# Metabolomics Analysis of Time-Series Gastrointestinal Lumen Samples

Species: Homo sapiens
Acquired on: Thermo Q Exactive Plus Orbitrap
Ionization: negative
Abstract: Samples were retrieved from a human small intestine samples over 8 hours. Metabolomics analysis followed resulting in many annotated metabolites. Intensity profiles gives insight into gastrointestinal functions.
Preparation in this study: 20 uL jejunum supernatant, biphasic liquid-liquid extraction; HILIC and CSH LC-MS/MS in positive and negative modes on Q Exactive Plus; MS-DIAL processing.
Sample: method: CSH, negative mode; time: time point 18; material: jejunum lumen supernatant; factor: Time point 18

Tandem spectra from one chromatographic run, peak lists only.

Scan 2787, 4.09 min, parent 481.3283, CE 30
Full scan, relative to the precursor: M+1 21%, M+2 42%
90.2259(41.1), 100.0611(38.3), 118.4027(38.2), 155.1446(44.5),
391.2338(100.0)

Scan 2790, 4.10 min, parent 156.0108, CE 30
78.9719(3.4), 79.9795(1.8), 92.0489(45.9), 156.0109(100.0)

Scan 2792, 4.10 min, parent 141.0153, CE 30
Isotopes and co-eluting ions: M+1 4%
93.3350(89.0), 115.6406(87.3), 138.3281(100.0)

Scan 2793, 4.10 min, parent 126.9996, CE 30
92.5585(76.9), 93.1076(100.0), 107.8648(85.2), 112.3276(78.4)

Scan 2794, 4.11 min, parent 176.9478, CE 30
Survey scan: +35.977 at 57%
76.9684(1.9), 77.0413(1.0), 94.9792(8.8), 94.9851(1.1),
156.9415(100.0), 158.9365(8.2), 174.9537(1.3), 176.9475(16.2)

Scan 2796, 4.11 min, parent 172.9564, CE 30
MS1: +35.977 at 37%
76.9684(2.0), 154.9457(100.0), 154.9766(1.4), 172.9563(20.1)

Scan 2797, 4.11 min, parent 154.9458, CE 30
72.9914(4.0), 154.9457(100.0)

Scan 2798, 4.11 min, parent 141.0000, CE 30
70.9056(93.4), 105.7516(100.0)

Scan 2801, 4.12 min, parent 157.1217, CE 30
75.0072(6.0), 93.0524(5.7), 96.9750(3.0), 98.9373(13.2),
113.0958(3.2), 113.9246(58.3), 157.1218(100.0)

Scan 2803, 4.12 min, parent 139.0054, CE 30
96.9585(100.0), 117.1074(4.4), 139.0058(21.5)

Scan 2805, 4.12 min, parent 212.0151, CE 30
92.0490(31.1), 134.0266(6.3), 136.0420(25.1), 140.9998(33.6),
146.0960(48.1), 148.1116(100.0), 156.0110(20.8), 212.0133(6.6)

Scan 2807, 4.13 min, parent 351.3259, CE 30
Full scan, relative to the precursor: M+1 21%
110.7580(2.3), 203.0387(3.7), 307.4432(2.4), 309.9896(2.7),
351.3253(100.0)
